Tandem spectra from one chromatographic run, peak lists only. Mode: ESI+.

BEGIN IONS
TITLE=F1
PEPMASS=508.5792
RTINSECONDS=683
270.327 3
282.277 3
508.584 100
END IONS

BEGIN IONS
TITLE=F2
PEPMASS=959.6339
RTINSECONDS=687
115.074 4
117.092 5
175.137 3
200.123 5
235.158 3
244.170 4
447.289 4
475.283 4
505.339 4
533.327 5
563.377 3
591.374 4
649.416 5
679.460 3
707.452 8
737.502 4
795.540 3
824.558 3
881.575 3
957.157 4
957.662 8
959.637 100
END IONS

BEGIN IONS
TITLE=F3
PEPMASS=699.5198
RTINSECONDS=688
291.195 18
317.212 9
331.266 5
409.334 7
417.267 5
419.284 5
611.465 8
696.796 6
697.135 7
697.481 9
699.517 100
END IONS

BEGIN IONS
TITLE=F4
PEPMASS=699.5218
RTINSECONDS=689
291.190 9
317.207 8
318.212 3
319.216 6
383.320 6
384.324 4
443.264 4
611.464 11
696.798 4
697.149 6
697.474 5
699.517 100
END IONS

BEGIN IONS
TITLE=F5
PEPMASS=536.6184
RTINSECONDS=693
282.279 25
283.285 6
534.590 5
536.614 100
END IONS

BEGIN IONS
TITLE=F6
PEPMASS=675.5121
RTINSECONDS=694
291.198 4
293.210 11
383.320 6
411.344 4
447.312 4
503.376 4
559.443 7
560.432 4
561.453 4
673.501 19
675.517 100
END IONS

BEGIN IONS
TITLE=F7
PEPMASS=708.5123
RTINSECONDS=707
383.145 1
439.204 11
440.209 4
495.267 59
496.272 21
497.275 4
551.329 90
552.332 32
553.337 7
607.392 100
608.280 1
608.394 43
609.398 7
610.392 1
663.455 98
664.338 1
664.457 42
665.461 10
666.458 2
705.554 2
708.509 4
END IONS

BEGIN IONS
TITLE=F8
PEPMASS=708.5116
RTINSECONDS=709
439.204 13
440.211 2
441.207 1
495.268 64
496.270 19
497.274 3
551.330 94
552.242 1
552.331 33
553.341 4
554.334 1
607.391 100
608.394 47
609.396 10
610.404 1
663.454 94
664.456 37
665.460 10
666.462 1
705.552 2
708.519 3
END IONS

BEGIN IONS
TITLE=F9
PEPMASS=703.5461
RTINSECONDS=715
293.206 7
295.224 3
319.224 16
383.318 4
405.303 4
409.331 6
417.265 4
431.310 3
445.301 5
447.308 4
613.480 8
614.484 5
615.494 7
701.536 100
701.812 6
703.545 85
END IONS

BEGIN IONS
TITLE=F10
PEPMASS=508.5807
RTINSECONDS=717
492.547 5
508.580 100
END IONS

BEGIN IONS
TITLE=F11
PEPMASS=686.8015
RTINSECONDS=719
186.122 7
686.801 100
END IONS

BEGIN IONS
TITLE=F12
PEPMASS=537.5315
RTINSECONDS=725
281.287 6
282.280 100
283.283 25
299.305 15
535.321 10
END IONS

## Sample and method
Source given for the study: food metagenome
Mass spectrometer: maXis
This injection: material: Cake_or_cupcake_chocolate_devils_food_or_fudge_with_icing_or_filling; extract: ethanol-water (19:1); method: C18 reverse phase UHPLC, ESI positive, Bruker maXis impact HD; setting: solid material, frozen; food category: food_source_complex
Project: GFOP - Food - Beverage - Data set 1
